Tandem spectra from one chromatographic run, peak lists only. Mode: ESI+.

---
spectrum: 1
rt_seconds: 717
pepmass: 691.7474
ions:
  - [87.0489, 47]
  - [99.0847, 48]
  - [117.0976, 61]
  - [133.0896, 38]
  - [157.1058, 36]
  - [410.2654, 39]
  - [421.2423, 43]
  - [424.2780, 69]
  - [446.2891, 40]
  - [468.3058, 41]
  - [496.3279, 56]
  - [505.3274, 45]
  - [512.8311, 48]
  - [555.3633, 39]
  - [569.3846, 38]
  - [570.3738, 50]
  - [583.3989, 40]
  - [612.4178, 42]
  - [641.4220, 45]
  - [688.9579, 62]
  - [689.2061, 49]
  - [689.4611, 100]

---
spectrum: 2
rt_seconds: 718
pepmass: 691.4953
ions:
  - [117.0968, 91]
  - [157.1290, 69]
  - [175.1379, 82]
  - [233.1802, 85]
  - [374.2324, 77]
  - [410.2638, 91]
  - [417.2719, 81]
  - [424.2786, 84]
  - [438.2994, 85]
  - [447.2955, 79]
  - [461.2970, 86]
  - [467.3082, 88]
  - [497.3271, 78]
  - [511.3459, 69]
  - [554.3774, 79]
  - [577.3735, 86]
  - [613.4136, 70]
  - [621.4183, 98]
  - [681.4473, 75]
  - [688.4679, 100]
  - [689.4563, 93]
  - [689.7186, 75]

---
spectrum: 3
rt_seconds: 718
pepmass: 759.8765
ions:
  - [99.0849, 51]
  - [117.0962, 90]
  - [175.1378, 60]
  - [186.1286, 81]
  - [380.2521, 57]
  - [402.2639, 85]
  - [409.2720, 76]
  - [431.2810, 95]
  - [431.7850, 56]
  - [438.2896, 72]
  - [447.2930, 76]
  - [460.3082, 100]
  - [467.3137, 89]
  - [467.8168, 52]
  - [489.3278, 57]
  - [496.3302, 53]
  - [505.3372, 61]
  - [547.3711, 63]
  - [563.3785, 65]
  - [679.4600, 74]
  - [723.4938, 58]
  - [737.5034, 90]

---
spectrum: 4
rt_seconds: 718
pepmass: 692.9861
ions:
  - [87.0495, 80]
  - [99.0865, 85]
  - [115.0805, 57]
  - [157.1261, 81]
  - [175.1360, 60]
  - [226.9590, 60]
  - [367.2245, 56]
  - [388.2512, 62]
  - [403.2569, 62]
  - [424.2776, 57]
  - [439.7879, 57]
  - [447.2950, 62]
  - [467.3098, 59]
  - [473.9845, 59]
  - [475.3109, 65]
  - [496.3371, 100]
  - [511.3396, 72]
  - [526.3503, 68]
  - [584.3895, 72]
  - [628.4147, 58]
  - [690.4644, 60]
  - [691.4632, 99]

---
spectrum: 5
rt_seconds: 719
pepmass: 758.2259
ions:
  - [117.0964, 98]
  - [157.1276, 80]
  - [175.1365, 88]
  - [186.1290, 74]
  - [373.2468, 81]
  - [389.2563, 74]
  - [409.2777, 80]
  - [431.2811, 65]
  - [433.2775, 78]
  - [438.2914, 61]
  - [447.2979, 100]
  - [460.3042, 77]
  - [467.3155, 71]
  - [491.3207, 74]
  - [496.3379, 63]
  - [505.3430, 61]
  - [518.3497, 58]
  - [563.3821, 71]
  - [621.4180, 57]
  - [679.4603, 76]
  - [723.4890, 66]
  - [737.5032, 74]

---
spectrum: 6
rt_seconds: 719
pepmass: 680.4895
ions:
  - [115.0789, 53]
  - [117.0950, 56]
  - [175.1408, 32]
  - [417.2637, 40]
  - [446.2947, 40]
  - [468.3092, 33]
  - [475.3121, 33]
  - [490.3109, 37]
  - [497.3174, 31]
  - [562.3674, 35]
  - [584.3864, 36]
  - [591.4006, 53]
  - [666.4642, 37]
  - [667.4391, 37]
  - [676.9647, 49]
  - [677.2139, 52]
  - [677.4109, 100]
  - [677.4601, 78]
  - [677.7126, 69]
  - [677.9627, 73]
  - [678.2050, 76]
  - [678.4547, 82]

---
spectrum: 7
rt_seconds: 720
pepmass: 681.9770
ions:
  - [117.0966, 96]
  - [133.0898, 89]
  - [175.1389, 93]
  - [359.2241, 71]
  - [388.2448, 96]
  - [417.2694, 80]
  - [432.2722, 74]
  - [475.3094, 92]
  - [497.3293, 80]
  - [548.3547, 71]
  - [555.3694, 96]
  - [555.8648, 77]
  - [562.3707, 95]
  - [584.3776, 81]
  - [591.3957, 86]
  - [591.8942, 73]
  - [620.4160, 87]
  - [653.4041, 81]
  - [665.9603, 77]
  - [667.4470, 84]
  - [678.4147, 88]
  - [679.4576, 100]

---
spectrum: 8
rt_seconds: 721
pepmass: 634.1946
ions:
  - [117.0951, 51]
  - [158.9680, 56]
  - [177.1164, 36]
  - [226.9533, 100]
  - [380.2472, 45]
  - [389.2504, 34]
  - [403.2528, 36]
  - [410.2596, 32]
  - [431.2823, 32]
  - [438.2904, 45]
  - [439.2846, 44]
  - [467.3094, 53]
  - [467.8089, 33]
  - [490.3125, 37]
  - [496.3329, 50]
  - [497.3297, 57]
  - [518.8428, 34]
  - [519.3397, 38]
  - [525.3521, 46]
  - [576.3844, 31]
  - [621.4186, 43]
  - [631.3994, 35]

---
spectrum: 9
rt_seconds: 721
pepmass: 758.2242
ions:
  - [99.0851, 80]
  - [117.0940, 82]
  - [157.1261, 83]
  - [175.1377, 90]
  - [375.2362, 68]
  - [402.2621, 75]
  - [409.2706, 100]
  - [431.2822, 77]
  - [433.2787, 74]
  - [438.2917, 91]
  - [447.3011, 69]
  - [460.3048, 99]
  - [489.3198, 82]
  - [496.3371, 63]
  - [518.3477, 81]
  - [518.8484, 72]
  - [547.8682, 64]
  - [563.3760, 72]
  - [621.4188, 72]
  - [679.4647, 65]
  - [723.4882, 72]
  - [737.5043, 75]

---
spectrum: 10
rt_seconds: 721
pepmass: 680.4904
ions:
  - [117.0965, 62]
  - [175.1370, 57]
  - [405.2483, 50]
  - [461.2887, 42]
  - [475.3013, 49]
  - [490.3166, 64]
  - [497.3256, 43]
  - [519.3352, 44]
  - [526.3474, 55]
  - [540.3604, 42]
  - [555.3657, 58]
  - [606.3999, 54]
  - [613.4155, 53]
  - [637.4181, 43]
  - [676.9653, 44]
  - [677.2145, 95]
  - [677.4054, 100]
  - [677.4529, 86]
  - [677.7081, 94]
  - [677.9479, 69]
  - [678.2071, 65]
  - [678.4521, 88]

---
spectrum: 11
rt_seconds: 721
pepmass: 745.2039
ions:
  - [117.0956, 39]
  - [380.2493, 30]
  - [389.2511, 43]
  - [409.2718, 42]
  - [438.2888, 48]
  - [447.2933, 52]
  - [467.3102, 54]
  - [467.8151, 32]
  - [496.3284, 62]
  - [496.8335, 28]
  - [505.3362, 33]
  - [525.3549, 39]
  - [525.8552, 32]
  - [554.3768, 27]
  - [563.3766, 37]
  - [583.9019, 25]
  - [621.4223, 29]
  - [679.4631, 50]
  - [725.4985, 100]
  - [725.8309, 80]
  - [726.1686, 47]
  - [737.5040, 39]

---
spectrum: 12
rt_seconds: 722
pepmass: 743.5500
ions:
  - [117.0952, 42]
  - [389.2541, 32]
  - [409.2698, 41]
  - [438.2884, 57]
  - [447.2916, 51]
  - [467.3110, 51]
  - [496.3347, 41]
  - [496.8365, 29]
  - [505.3402, 38]
  - [525.3497, 36]
  - [554.3769, 31]
  - [563.3788, 33]
  - [621.4200, 29]
  - [679.4630, 34]
  - [725.4963, 61]
  - [725.8317, 33]
  - [726.1711, 30]
  - [737.5071, 42]
  - [740.1711, 39]
  - [740.2405, 41]
  - [740.5046, 100]
  - [740.8389, 55]

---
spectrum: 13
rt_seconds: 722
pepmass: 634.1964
ions:
  - [117.0963, 34]
  - [133.0895, 40]
  - [226.9539, 100]
  - [371.2429, 41]
  - [380.2509, 63]
  - [409.2680, 67]
  - [432.2801, 39]
  - [438.2913, 68]
  - [460.3064, 37]
  - [461.2930, 39]
  - [467.3096, 46]
  - [468.2988, 35]
  - [489.3237, 41]
  - [490.8198, 33]
  - [496.3317, 75]
  - [496.8341, 34]
  - [518.3430, 49]
  - [519.3397, 72]
  - [525.3518, 89]
  - [554.3716, 38]
  - [621.4195, 41]
  - [631.3948, 41]

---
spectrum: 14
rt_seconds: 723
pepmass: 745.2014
ions:
  - [117.0955, 61]
  - [351.2292, 45]
  - [380.2481, 61]
  - [389.2539, 43]
  - [409.2692, 100]
  - [409.7701, 52]
  - [438.2921, 85]
  - [447.2954, 67]
  - [467.3132, 88]
  - [467.8145, 50]
  - [496.3341, 77]
  - [496.8335, 43]
  - [505.3372, 55]
  - [525.3542, 70]
  - [554.3738, 69]
  - [563.3797, 50]
  - [621.4194, 61]
  - [679.4607, 56]
  - [725.5029, 85]
  - [725.8335, 64]
  - [726.1714, 56]
  - [737.5024, 81]

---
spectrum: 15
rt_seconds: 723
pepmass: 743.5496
ions:
  - [117.0950, 40]
  - [175.1362, 54]
  - [380.2473, 51]
  - [389.2523, 67]
  - [409.2690, 63]
  - [438.2874, 54]
  - [438.7878, 36]
  - [447.2949, 74]
  - [467.3108, 100]
  - [467.8145, 43]
  - [496.3315, 77]
  - [505.3364, 62]
  - [525.3568, 43]
  - [554.3743, 42]
  - [563.3803, 36]
  - [621.4176, 50]
  - [679.4625, 52]
  - [725.4954, 49]
  - [725.8326, 39]
  - [737.5053, 67]
  - [740.2489, 38]
  - [740.5017, 68]

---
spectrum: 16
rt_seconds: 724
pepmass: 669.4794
ions:
  - [117.0959, 15]
  - [133.0890, 12]
  - [158.9674, 11]
  - [226.9574, 23]
  - [388.2468, 14]
  - [395.2510, 15]
  - [447.2970, 11]
  - [475.3120, 14]
  - [511.3431, 12]
  - [533.3507, 11]
  - [540.3596, 11]
  - [555.3685, 11]
  - [562.3679, 15]
  - [579.3717, 12]
  - [665.9555, 59]
  - [666.2081, 89]
  - [666.3771, 11]
  - [666.4636, 100]
  - [666.7096, 47]
  - [666.9510, 38]
  - [667.2033, 32]
  - [667.4504, 25]

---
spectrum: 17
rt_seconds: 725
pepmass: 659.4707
ions:
  - [157.1290, 21]
  - [175.1352, 24]
  - [380.2499, 29]
  - [389.2553, 25]
  - [409.2690, 27]
  - [438.2889, 23]
  - [447.2971, 22]
  - [467.3152, 40]
  - [473.9937, 20]
  - [525.3555, 26]
  - [525.8564, 21]
  - [554.8730, 22]
  - [583.3954, 29]
  - [612.4093, 22]
  - [645.1787, 25]
  - [645.4362, 21]
  - [655.9390, 63]
  - [656.1896, 100]
  - [656.4386, 73]
  - [656.6936, 55]
  - [656.9413, 31]
  - [657.1913, 33]

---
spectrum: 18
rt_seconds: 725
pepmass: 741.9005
ions:
  - [117.0959, 67]
  - [175.1367, 45]
  - [233.1779, 36]
  - [371.2447, 37]
  - [380.2486, 58]
  - [389.2516, 53]
  - [409.2697, 69]
  - [409.7726, 35]
  - [438.2914, 94]
  - [438.7951, 38]
  - [447.2954, 56]
  - [467.3124, 100]
  - [467.8149, 60]
  - [496.3346, 91]
  - [505.3399, 53]
  - [525.3550, 66]
  - [554.3753, 51]
  - [563.3765, 43]
  - [621.4219, 56]
  - [679.4631, 59]
  - [737.5050, 75]
  - [740.2453, 45]

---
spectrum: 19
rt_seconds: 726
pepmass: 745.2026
ions:
  - [117.0969, 47]
  - [157.1263, 33]
  - [175.1373, 43]
  - [380.2495, 67]
  - [389.2540, 49]
  - [409.2709, 82]
  - [409.7745, 35]
  - [438.2920, 90]
  - [438.7916, 50]
  - [447.2958, 77]
  - [467.3116, 100]
  - [467.8114, 36]
  - [496.3343, 100]
  - [496.8350, 36]
  - [505.3376, 55]
  - [525.3537, 63]
  - [525.8540, 48]
  - [554.3736, 37]
  - [563.3818, 56]
  - [621.4212, 61]
  - [679.4638, 69]
  - [737.5040, 67]

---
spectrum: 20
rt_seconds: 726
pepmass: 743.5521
ions:
  - [117.0957, 58]
  - [175.1370, 60]
  - [380.2500, 60]
  - [389.2533, 57]
  - [409.2724, 74]
  - [438.2917, 91]
  - [438.7929, 46]
  - [447.2949, 79]
  - [467.3118, 70]
  - [467.8152, 43]
  - [496.3338, 100]
  - [496.8347, 45]
  - [505.3375, 74]
  - [525.3527, 61]
  - [554.3735, 47]
  - [563.3757, 76]
  - [621.4234, 62]
  - [679.4625, 63]
  - [737.5029, 82]
  - [738.5060, 41]
  - [740.2429, 39]
  - [740.4996, 63]

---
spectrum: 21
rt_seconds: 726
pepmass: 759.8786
ions:
  - [117.0965, 75]
  - [175.1363, 59]
  - [380.2505, 58]
  - [402.2640, 74]
  - [409.2701, 90]
  - [431.2820, 83]
  - [433.2813, 58]
  - [438.2911, 100]
  - [447.2947, 64]
  - [460.3063, 74]
  - [460.8039, 53]
  - [467.3152, 68]
  - [489.3228, 75]
  - [496.3338, 81]
  - [518.3471, 75]
  - [525.3546, 72]
  - [547.3690, 56]
  - [607.4058, 52]
  - [665.4426, 56]
  - [679.4626, 67]
  - [723.4902, 58]
  - [737.5054, 65]

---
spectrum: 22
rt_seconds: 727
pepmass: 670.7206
ions:
  - [117.0951, 97]
  - [388.2484, 63]
  - [388.7555, 47]
  - [391.2330, 45]
  - [395.2532, 50]
  - [417.2642, 57]
  - [460.3007, 49]
  - [463.2931, 47]
  - [475.3122, 100]
  - [475.8171, 53]
  - [482.3127, 46]
  - [490.3198, 59]
  - [496.3302, 69]
  - [497.3235, 60]
  - [504.3289, 68]
  - [533.3516, 59]
  - [548.3613, 52]
  - [555.3696, 58]
  - [591.8879, 53]
  - [598.4045, 47]
  - [613.9029, 49]
  - [667.4388, 61]

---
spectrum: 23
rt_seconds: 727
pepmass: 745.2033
ions:
  - [117.0963, 63]
  - [175.1371, 49]
  - [186.1286, 58]
  - [313.2025, 37]
  - [380.2490, 53]
  - [389.2534, 57]
  - [409.2698, 82]
  - [438.2918, 100]
  - [438.7929, 51]
  - [447.2961, 78]
  - [467.3126, 91]
  - [467.8123, 51]
  - [496.3314, 81]
  - [496.8344, 48]
  - [505.3366, 58]
  - [525.3512, 57]
  - [525.8542, 41]
  - [554.3762, 47]
  - [563.3801, 48]
  - [621.4225, 62]
  - [679.4603, 68]
  - [737.5057, 89]

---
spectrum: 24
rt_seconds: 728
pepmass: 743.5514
ions:
  - [117.0963, 70]
  - [157.1108, 39]
  - [157.1254, 42]
  - [175.1379, 53]
  - [186.1283, 41]
  - [380.2459, 47]
  - [389.2540, 62]
  - [409.2719, 76]
  - [438.2903, 100]
  - [447.2941, 81]
  - [467.3113, 98]
  - [467.8123, 45]
  - [496.3301, 76]
  - [496.8333, 52]
  - [505.3366, 68]
  - [525.3542, 68]
  - [554.3738, 46]
  - [563.3824, 63]
  - [621.4199, 63]
  - [679.4614, 66]
  - [737.5002, 77]
  - [740.4976, 50]

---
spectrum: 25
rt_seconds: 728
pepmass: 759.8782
ions:
  - [117.0958, 76]
  - [175.1370, 66]
  - [402.2621, 58]
  - [409.2704, 63]
  - [431.2823, 64]
  - [433.2796, 57]
  - [438.2919, 100]
  - [447.2940, 74]
  - [460.3043, 84]
  - [467.3122, 75]
  - [489.3256, 93]
  - [489.8253, 70]
  - [496.3334, 73]
  - [505.3378, 63]
  - [525.3528, 65]
  - [547.3657, 52]
  - [549.3611, 49]
  - [576.3854, 64]
  - [621.4191, 54]
  - [665.4505, 57]
  - [679.4617, 64]
  - [723.4881, 61]

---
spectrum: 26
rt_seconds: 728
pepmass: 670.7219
ions:
  - [117.0961, 89]
  - [157.1248, 67]
  - [175.1387, 100]
  - [226.9549, 65]
  - [410.2649, 55]
  - [417.2693, 71]
  - [424.2721, 69]
  - [453.3006, 75]
  - [453.7952, 59]
  - [475.3075, 65]
  - [482.3253, 57]
  - [496.3265, 64]
  - [497.3215, 75]
  - [504.3318, 61]
  - [511.3409, 80]
  - [526.3502, 71]
  - [533.3518, 77]
  - [540.3634, 57]
  - [562.3692, 72]
  - [591.3984, 90]
  - [598.4033, 53]
  - [667.4450, 62]

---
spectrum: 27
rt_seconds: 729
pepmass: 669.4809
ions:
  - [90.9806, 11]
  - [117.0959, 20]
  - [158.9701, 14]
  - [226.9554, 28]
  - [388.2497, 12]
  - [417.2650, 11]
  - [424.2769, 13]
  - [447.2957, 12]
  - [461.2935, 20]
  - [467.3108, 12]
  - [496.3327, 12]
  - [497.3301, 15]
  - [504.3288, 12]
  - [511.3417, 13]
  - [562.3682, 12]
  - [665.9555, 50]
  - [666.2111, 66]
  - [666.4596, 100]
  - [666.7073, 44]
  - [666.9632, 28]
  - [667.2028, 16]
  - [667.4315, 16]

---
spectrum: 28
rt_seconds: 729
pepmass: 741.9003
ions:
  - [117.0957, 57]
  - [175.1376, 46]
  - [186.1292, 35]
  - [380.2497, 52]
  - [389.2535, 50]
  - [409.2713, 73]
  - [409.7707, 35]
  - [438.2905, 75]
  - [438.7928, 37]
  - [447.2955, 66]
  - [467.3112, 100]
  - [467.8157, 44]
  - [496.3327, 84]
  - [496.8348, 40]
  - [505.3363, 59]
  - [525.3543, 60]
  - [525.8542, 37]
  - [554.3761, 51]
  - [563.3784, 52]
  - [621.4199, 52]
  - [679.4642, 70]
  - [737.5029, 72]

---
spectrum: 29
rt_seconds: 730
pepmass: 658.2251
ions:
  - [87.0494, 66]
  - [157.1254, 65]
  - [216.9278, 76]
  - [226.9569, 64]
  - [361.2253, 64]
  - [409.2643, 66]
  - [424.2785, 54]
  - [439.2830, 60]
  - [446.2877, 67]
  - [460.3064, 76]
  - [467.3114, 100]
  - [482.3220, 65]
  - [496.8312, 70]
  - [504.3255, 58]
  - [511.3440, 67]
  - [525.3554, 76]
  - [526.8503, 53]
  - [540.3643, 61]
  - [612.4143, 54]
  - [655.9402, 92]
  - [656.1922, 82]
  - [656.4388, 55]

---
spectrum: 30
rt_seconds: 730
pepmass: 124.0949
ions:
  - [83.0657, 44]
  - [106.0694, 5]
  - [107.0677, 11]
  - [121.0930, 10]
  - [122.1008, 36]
  - [124.0920, 100]

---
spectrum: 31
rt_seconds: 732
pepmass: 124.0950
ions:
  - [79.0598, 8]
  - [83.0656, 41]
  - [84.0754, 4]
  - [106.0675, 4]
  - [107.0676, 11]
  - [121.0932, 16]
  - [122.1022, 24]
  - [124.0917, 100]

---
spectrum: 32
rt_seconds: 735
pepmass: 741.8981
ions:
  - [117.0963, 100]
  - [175.1372, 74]
  - [186.1257, 52]
  - [200.9551, 64]
  - [233.1794, 52]
  - [380.2479, 40]
  - [389.2520, 69]
  - [409.2722, 72]
  - [438.2931, 62]
  - [438.7920, 40]
  - [447.2952, 96]
  - [467.3138, 67]
  - [467.8164, 42]
  - [496.3365, 81]
  - [505.3354, 74]
  - [525.3533, 52]
  - [554.3776, 54]
  - [563.3776, 72]
  - [621.4264, 74]
  - [679.4625, 59]
  - [737.5118, 88]
  - [738.5027, 40]

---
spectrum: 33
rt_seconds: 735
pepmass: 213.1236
ions:
  - [132.0738, 45]
  - [146.0887, 26]
  - [172.0938, 50]
  - [173.0682, 23]
  - [173.0997, 100]
  - [198.0956, 26]

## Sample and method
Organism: Mus musculus
Acquired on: impact
Time: day 49 post-infection
Method: LC-MS C18 positive ESI, maXis Impact
Latitude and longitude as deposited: 32.84 N, 117.26 W
Infection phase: post
Extract: 50% methanol
Treatment: uninfected control
Health: healthy
Material: feces
